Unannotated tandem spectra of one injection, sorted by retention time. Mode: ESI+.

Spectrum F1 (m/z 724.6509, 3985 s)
m/z          Height
707.766      13
706.586      48
702.009      2
689.645      3
681.522      51
667.250      3
664.702      3
647.166      6
627.634      3
626.657      6
601.720      3
600.742      2
583.564      10
580.011      4
549.689      3
541.575      3
473.476      3
467.475      4
453.245      3
451.411      2
427.448      3
408.323      3
386.172      12
365.441      3
364.256      100
361.335      41
360.353      3
339.358      3
331.978      2
329.100      4
311.342      2
290.219      2
287.356      2
199.145      3
185.865      2
163.888      2

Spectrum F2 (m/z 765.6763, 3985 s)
m/z          Height
667.462      100
641.573      15
619.591      40
466.393      8
465.390      15
415.186      6
386.805      7
355.095      6
345.262      5
345.176      13
336.374      6
327.171      15
288.901      6
230.995      6
226.989      7
186.075      15
185.074      24
184.071      94
165.216      7
146.979      90
129.133      6
109.858      7
96.090       5
95.084       15

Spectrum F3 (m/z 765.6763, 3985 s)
m/z          Height
765.681      100
762.186      2
745.780      6
741.318      6
729.894      3
721.556      10
709.704      15
707.618      5
706.151      10
668.745      6
667.617      37
649.678      7
645.732      5
642.692      33
641.598      65
621.851      3
620.715      48
619.722      76
561.778      6
514.555      3
496.420      2
492.261      5
480.533      9
479.519      9
461.351      10
443.885      5
425.488      3
403.811      2
361.425      3
359.242      4
299.188      3
294.176      2
269.057      2
184.045      3
173.165      3
167.071      5

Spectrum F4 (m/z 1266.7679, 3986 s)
m/z          Height
1256.766     10
1253.121     24
1250.308     100
1249.354     72
1236.278     62
1167.915     11
1164.665     7
1093.730     11
1088.943     14
1045.885     12
944.540      16
942.797      37
935.825      8
932.138      47
904.631      19
848.049      13
798.311      10
790.183      20
747.726      42
660.312      9
649.148      15
599.437      16
574.889      9
467.320      10
391.057      8
366.159      16
364.945      16
346.662      20
316.138      40
312.341      35
283.350      22

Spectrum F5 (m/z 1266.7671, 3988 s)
m/z          Height
1249.307     19
1248.450     100
1236.392     54
1222.319     62
1217.862     9
1210.940     83
1206.366     59
1203.487     19
1164.322     12
1150.897     15
1122.802     17
1101.316     7
1002.256     16
946.905      24
929.057      8
839.974      9
793.565      15
754.934      8
752.855      9
649.058      10
596.114      15
578.812      9
539.043      5
533.545      10
531.582      8
477.449      7
446.827      6
320.020      16
295.234      11

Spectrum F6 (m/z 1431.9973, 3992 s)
m/z          Height
1428.679     63
1414.604     29
1407.391     56
1389.566     23
1372.674     36
1369.559     34
1361.103     33
1351.961     28
1342.214     84
1312.125     65
1302.754     19
1255.470     17
1177.674     34
1143.182     33
1131.729     100
1124.192     46
1097.828     64
860.835      20
855.648      62
852.728      23
847.501      33
831.575      22
825.613      94
824.800      63
787.365      69
781.585      22
712.683      87
703.046      27
612.036      18
606.749      30
603.571      26
601.727      20
550.045      46
545.016      19
443.148      22
321.193      48

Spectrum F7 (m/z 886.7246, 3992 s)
m/z          Height
870.707      41
869.874      26
869.015      100
859.201      37
852.221      9
850.729      32
843.643      12
831.612      13
825.768      34
809.518      13
808.006      44
799.774      7
798.605      11
776.973      22
762.649      25
688.938      21
630.575      37
617.798      18
616.044      51
574.449      20
570.844      10
545.359      24
490.252      15
325.992      7
274.850      5
262.306      6
184.106      67

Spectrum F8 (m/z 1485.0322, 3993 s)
m/z          Height
1467.036     100
1466.283     67
1455.756     20
1442.314     31
1440.452     34
1432.813     47
1409.139     37
1367.476     71
1362.138     30
1359.806     34
1350.224     19
1321.303     10
1239.016     18
1203.876     57
1156.243     13
1126.000     15
1119.817     25
1110.399     10
987.828      36
965.279      32
930.802      25
927.106      71
915.928      21
912.686      21
882.862      28
881.599      57
866.523      24
800.034      16
787.090      12
764.614      50
748.544      36
714.411      12
599.709      49
575.531      27
537.251      12
493.281      21

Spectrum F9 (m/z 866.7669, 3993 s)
m/z          Height
858.767      7
855.786      7
849.683      8
848.866      12
840.746      8
838.618      3
808.590      19
807.729      100
788.208      2
782.617      15
778.850      4
776.059      3
742.716      34
729.887      1
683.652      5
650.885      15
643.651      8
627.618      10
626.680      5
603.753      3
594.886      3
579.267      11
577.541      13
566.363      9
560.736      8
556.169      2
523.629      7
509.780      2
502.258      5
457.833      1
450.422      4
358.688      6
183.988      32

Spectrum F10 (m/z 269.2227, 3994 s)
m/z          Height
251.195      73
241.208      8
227.140      43
223.204      9
220.190      4
214.207      10
213.087      100
209.140      13
205.080      4
201.152      15
199.203      32
189.135      36
187.113      23
185.157      21
177.220      22
175.106      33
173.183      22
171.138      14
163.141      17
159.112      25
157.086      14
155.111      4
149.060      10
147.164      13
145.151      14
139.041      4
137.140      5
135.158      10
133.095      4
131.076      4
123.093      17
121.134      21
119.054      21
109.102      7
107.039      8
97.111       3

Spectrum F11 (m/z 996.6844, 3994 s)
m/z          Height
990.773      4
978.928      4
920.525      5
838.276      4
740.631      4
641.956      4
612.966      4
483.326      4
481.709      4
477.015      4
440.191      4
388.029      6
371.153      4
349.017      4
272.763      3
237.884      3
184.071      100
109.100      8
97.099       4
95.084       6

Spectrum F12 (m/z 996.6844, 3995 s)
m/z          Height
978.987      32
977.917      24
955.744      18
953.191      15
949.870      20
940.610      17
939.973      16
939.101      9
914.868      10
912.514      7
908.044      33
905.212      32
893.963      100
884.638      54
827.556      24
810.735      21
787.706      9
745.503      26
714.246      19
697.763      6
693.622      6
687.319      16
617.941      10
559.405      13
423.410      18
361.838      6
351.002      8
323.197      7
285.860      3

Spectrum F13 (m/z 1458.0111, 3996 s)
m/z          Height
1440.271     100
1435.085     45
1399.996     39
1398.233     31
1374.798     10
1327.997     14
1312.929     9
1304.474     16
1238.463     18
1157.646     17
1078.593     22
1023.856     26
990.548      23
958.318      8
955.920      13
906.531      15
895.316      20
885.251      17
881.927      19
875.577      58
858.239      15
855.679      25
854.799      33
853.459      12
838.936      26
809.804      24
795.767      10
737.470      8
732.629      15
603.721      68
602.683      15
577.642      16
575.713      14
415.767      12
399.695      11
339.781      12

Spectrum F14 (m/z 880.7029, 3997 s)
m/z          Height
863.893      1
863.170      2
862.161      2
837.823      2
836.966      1
821.716      6
782.698      1
739.773      14
718.768      2
697.732      3
598.234      2
592.545      6
581.932      1
551.482      1
262.125      1
186.037      1
184.952      5
184.064      100

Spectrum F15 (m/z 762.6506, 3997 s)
m/z          Height
601.510      32
575.494      2
573.479      9
491.403      14
465.387      50
463.371      44
437.355      2
265.249      8
263.233      9
247.238      2
245.223      4
237.218      4
201.146      3
186.075      4
185.074      13
184.071      100
175.146      2
163.146      3
161.130      3
155.141      3
151.146      3
149.130      4
147.115      2
137.131      4
135.115      8
133.099      2
127.110      14
124.998      2
123.115      6
121.100      8
111.115      3
109.100      15
107.084      3
97.100       4
95.084       16
93.069       3

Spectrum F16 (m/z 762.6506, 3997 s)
m/z          Height
752.974      5
745.711      24
744.522      12
727.829      4
706.554      2
700.019      3
639.437      3
601.658      62
579.571      7
575.660      7
567.794      3
559.754      3
557.106      4
553.502      3
551.324      2
506.499      5
498.449      3
493.471      5
492.409      2
491.431      21
486.583      4
483.420      2
482.356      2
470.124      4
465.395      33
464.793      5
463.524      14
394.291      4
339.256      6
335.202      5
313.328      10
311.344      7
262.140      4
185.878      4
185.139      13
183.996      100

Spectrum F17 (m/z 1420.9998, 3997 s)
m/z          Height
1404.617     100
1403.343     14
1368.307     30
1360.763     61
1358.385     22
1334.284     17
1330.796     46
1318.230     15
1316.216     14
1306.784     12
1286.221     15
1280.572     16
1246.737     14
1212.081     37
1081.452     63
1053.748     8
1039.887     9
991.804      20
953.939      61
884.876      9
880.624      13
846.108      26
832.999      12
804.665      24
778.521      17
769.264      23
762.985      13
750.559      23
547.279      19
544.677      11
513.545      16
508.115      39
500.237      34
478.085      32
471.061      17
326.242      20

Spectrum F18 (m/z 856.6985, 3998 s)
m/z          Height
838.767      11
829.365      4
814.806      2
813.942      5
771.695      2
757.277      4
744.844      2
742.500      3
738.904      2
725.884      1
715.734      49
685.756      3
673.708      7
661.594      2
600.569      2
597.589      3
592.702      2
574.721      1
571.849      2
552.476      6
505.718      2
504.593      3
499.133      3
474.715      1
471.409      2
468.322      2
447.481      2
360.205      2
330.788      1
318.282      1
296.359      3
257.099      3
238.247      3
186.136      14
185.010      18
184.059      100

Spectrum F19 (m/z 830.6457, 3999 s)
m/z          Height
689.633      13
186.075      6
185.074      19
184.070      100
124.998      3

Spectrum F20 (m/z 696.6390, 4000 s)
m/z          Height
680.516      3
679.677      86
678.686      51
661.667      100
660.691      1
439.435      1
423.406      94
395.447      9
376.975      1
369.451      1
341.334      8
339.379      2
313.277      79
312.225      3
311.323      10
285.323      3
265.067      1

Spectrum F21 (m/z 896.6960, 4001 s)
m/z          Height
879.459      30
878.643      48
868.330      9
862.886      21
854.904      45
853.778      47
799.136      12
793.719      17
793.022      10
765.994      12
696.489      12
689.783      21
671.498      27
639.603      51
627.135      12
616.378      19
615.290      10
614.625      21
604.671      24
601.708      27
599.270      14
588.439      13
528.323      45
526.306      23
518.023      13
513.129      15
493.302      20
295.686      6
265.044      20
184.018      100

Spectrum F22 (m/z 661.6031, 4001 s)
m/z          Height
661.603      100
405.365      1
377.374      1
349.342      18
331.331      6
321.310      2
313.271      1
292.298      1
267.265      1
265.250      1
264.267      1
247.239      1
239.233      10
221.223      3
219.207      1
205.190      1
179.177      1
177.161      1
165.161      2
163.146      2
151.146      4
149.130      4
141.125      1
137.131      8
135.115      7
127.110      1
125.131      3
123.115      18
121.099      6
111.115      13
109.100      33
107.084      2
99.079       1
97.100       25
95.084       41
93.069       2

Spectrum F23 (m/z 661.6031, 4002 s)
m/z          Height
643.605      10
642.637      3
605.603      5
587.594      16
569.579      3
433.512      2
405.393      40
387.463      8
379.400      2
377.355      14
359.436      2
349.341      100
331.382      20
323.357      3
321.282      16
313.306      4
305.270      3
303.290      4
297.289      3
293.217      3
275.247      2
267.289      2
265.219      16
261.257      2
247.227      5
239.235      15
235.254      2
221.246      4
179.085      2
165.153      3
163.101      2
151.079      2

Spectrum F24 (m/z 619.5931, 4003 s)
m/z          Height
619.593      27
379.353      3
363.358      4
354.909      2
345.344      2
321.311      5
316.894      3
303.302      2
297.274      6
257.243      2
239.233      8
221.223      1
193.192      1
191.177      1
179.177      1
177.161      1
165.161      3
163.146      2
151.146      3
149.130      3
139.146      2
137.130      6
135.115      6
125.131      15
123.115      13
121.100      7
113.131      1
111.115      55
109.100      23
107.084      2
99.116       2
97.100       100
95.084       30
93.069       2

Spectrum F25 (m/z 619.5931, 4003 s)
m/z          Height
601.772      5
391.435      3
379.388      5
377.369      4
363.371      100
345.339      52
321.322      4
309.297      2
303.331      3
297.269      6
293.317      3
289.283      3
281.254      14
279.238      2
275.240      4
265.258      3
263.271      4
261.273      5
247.262      5
239.300      3
233.206      6
225.162      4
219.204      5
205.193      4
193.177      3
191.171      4
179.122      3
177.201      4
169.125      3
165.073      3
163.096      4
155.094      3
151.147      4
149.056      6
137.060      3
135.051      4

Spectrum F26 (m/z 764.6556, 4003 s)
m/z          Height
603.517      91
602.514      34
601.508      6
575.487      11
493.411      13
492.405      10
467.393      67
466.391      80
465.381      89
464.375      81
463.372      28
266.252      11
265.250      13
264.236      11
263.233      12
201.145      6
186.075      12
185.074      22
184.071      100
149.130      5
137.130      7
136.118      8
135.115      17
128.113      11
127.110      31
123.115      12
122.103      6
121.100      19
111.116      6
110.103      10
109.100      31
107.084      7
97.100       10
96.088       8
95.084       29
93.069       7

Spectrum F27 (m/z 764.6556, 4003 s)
m/z          Height
747.486      13
746.284      9
744.073      3
742.304      5
736.084      2
728.624      12
709.477      4
695.299      5
645.957      8
641.758      100
640.576      9
634.873      11
624.640      4
623.925      7
620.689      7
619.704      81
618.691      8
567.544      4
549.499      4
547.085      2
541.192      5
522.260      7
512.703      3
510.334      3
499.321      4
481.235      8
468.268      7
465.097      2
446.722      1
435.340      4
345.104      5
290.996      3
277.837      4
270.084      5
233.038      6

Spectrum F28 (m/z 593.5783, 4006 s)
m/z          Height
593.577      66
565.789      4
353.336      11
327.334      9
325.307      4
318.268      4
313.306      7
310.306      41
309.320      9
297.274      30
257.244      13
239.234      32
193.191      4
165.158      5
151.146      7
141.162      7
137.130      20
132.974      4
127.147      8
125.131      15
123.115      43
121.101      4
113.131      14
111.115      30
109.100      75
104.105      6
99.116       23
97.100       60
95.084       100

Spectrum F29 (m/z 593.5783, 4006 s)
m/z          Height
576.477      4
575.645      8
538.119      6
505.683      5
496.282      4
357.317      5
353.269      25
338.410      5
337.278      52
320.400      5
319.296      32
313.310      10
310.381      4
309.380      12
297.233      13
295.243      5
291.055      4
281.319      100
257.316      10
254.163      6
253.177      7
239.240      15
225.184      28
220.997      5
211.234      44
207.237      5
197.142      17
183.107      19
175.073      4
169.137      12
165.176      5
155.125      14
151.119      4
141.092      25
137.099      4
127.091      12

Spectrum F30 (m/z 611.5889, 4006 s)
m/z          Height
609.588      19
603.194      20
595.305      11
594.436      32
593.555      13
580.254      8
577.699      16
555.742      14
552.403      12
544.317      11
511.521      4
504.017      6
477.378      5
443.488      11
441.304      4
423.275      7
387.366      11
373.152      17
370.924      11
363.095      4
357.188      100
356.069      35
355.141      54
321.098      4
319.264      10
315.235      8
313.284      6
312.276      15
309.231      10
284.272      17
282.122      10
267.179      7
222.067      9
221.185      10
208.166      6
160.045      10

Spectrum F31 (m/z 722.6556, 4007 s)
m/z          Height
566.601      1
423.378      2
339.286      4
338.334      2
321.313      1
320.327      1
186.075      10
185.074      24
184.071      100
135.115      2
124.998      4
123.116      1
121.099      1
109.100      1
97.100       1
95.085       3

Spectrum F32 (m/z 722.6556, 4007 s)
m/z          Height
706.635      1
705.625      76
688.837      1
687.677      100
449.437      14
423.389      56
421.422      4
395.471      1
364.291      1
341.373      3
339.262      43
338.251      1
313.253      13
186.129      1
185.118      3
184.009      10

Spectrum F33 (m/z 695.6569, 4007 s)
m/z          Height
661.331      91
658.317      30
633.407      31
627.987      56
611.992      27
571.476      75
551.959      28
539.439      34
515.841      27
471.555      100
465.400      24
443.026      28
414.938      26
384.912      81
383.293      32
359.816      25
358.324      23
350.248      39
327.379      72
311.971      30
299.146      94
261.985      34
222.804      61
189.125      24

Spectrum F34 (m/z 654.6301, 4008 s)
m/z          Height
637.803      56
637.162      100
627.464      15
621.508      13
620.008      20
612.341      26
611.250      24
600.113      18
599.459      40
597.590      18
581.831      33
552.790      14
544.244      18
531.537      20
485.410      19
484.566      71
483.151      29
478.201      16
467.380      13
461.763      20
443.714      18
430.342      21
397.711      37
373.221      27
371.443      16
303.154      36
295.258      20
286.243      25
281.808      14
281.160      21
252.087      16
220.243      14
219.144      25
171.098      34
168.840      14
151.089      28

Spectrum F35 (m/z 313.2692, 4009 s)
m/z          Height
313.269      100
257.244      12
239.233      5
221.224      1
173.151      1
165.162      1
151.146      1
137.131      2
125.131      1
123.115      4
117.089      1
111.115      1
109.100      8
103.074      2
97.100       4
95.084       11

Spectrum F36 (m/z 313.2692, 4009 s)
m/z          Height
295.278      5
257.212      100
253.127      2
239.223      71
221.203      13
205.156      1
165.166      6
139.086      2
137.166      10
125.125      7
123.074      14
113.064      1
109.114      19
99.138       3
97.086       8
95.131       13

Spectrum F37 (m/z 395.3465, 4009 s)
m/z          Height
395.346      100
321.311      9
303.300      5
237.219      1
233.222      1
219.206      1
209.186      1
195.170      1
191.176      1
181.156      1
177.161      2
167.140      1
163.146      3
153.125      2
151.146      1
149.130      5
139.110      2
137.131      3
135.115      9
125.131      1
125.095      2
123.115      5
121.099      9
111.115      7
111.079      2
109.100      11
107.084      3
97.100       13
97.064       2
95.084       14
93.069       2

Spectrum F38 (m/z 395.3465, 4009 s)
m/z          Height
377.302      9
335.209      1
322.381      7
321.281      100
303.276      39
254.723      2
237.273      3
221.223      3
219.103      1
209.227      3
205.193      2
199.191      1
195.129      2
192.151      1
179.088      1
177.020      1
175.143      1
167.144      4
165.193      2
163.168      3
149.135      6
143.110      1
135.058      6
131.020      1
125.000      2
123.108      5
121.097      6
113.081      1
111.135      5
109.095      2
107.059      1
97.104       3
95.079       5
83.057       1

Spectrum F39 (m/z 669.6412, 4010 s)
m/z          Height
661.702      13
653.616      14
652.751      62
651.773      100
641.507      4
633.926      4
626.667      7
611.520      4
610.420      4
609.442      10
600.245      4
592.266      8
586.013      4
571.396      11
545.825      5
535.412      6
533.652      5
521.463      12
501.487      4
482.577      9
464.523      5
454.515      5
439.404      4
416.494      4
413.348      4
387.362      16
385.322      7
369.365      17
328.997      5
312.336      12
311.187      16
297.197      6
284.357      16
283.319      25
256.143      5
190.999      4

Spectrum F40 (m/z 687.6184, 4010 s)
m/z          Height
687.618      100
613.580      2
375.358      3
349.341      16
347.326      1
331.332      5
320.327      2
315.263      3
265.249      13
247.238      7
239.233      1
205.192      2
203.176      1
191.177      2
179.177      2
177.161      3
165.161      3
163.146      5
153.125      2
151.146      4
149.130      11
139.110      2
137.130      7
135.115      20
125.131      4
123.115      16
121.100      21
113.095      2
111.115      15
111.079      2
109.100      30
107.084      7
97.100       29
97.064       2
95.084       45
93.069       6

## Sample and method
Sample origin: Homo sapiens
Instrument: LTQ Orbitrap Velos
Strain: Calu-3
Method: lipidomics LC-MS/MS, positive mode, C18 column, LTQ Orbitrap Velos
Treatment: mock infection
Material: cultured lung cells, lipid extract
Time: 24 h
Extract: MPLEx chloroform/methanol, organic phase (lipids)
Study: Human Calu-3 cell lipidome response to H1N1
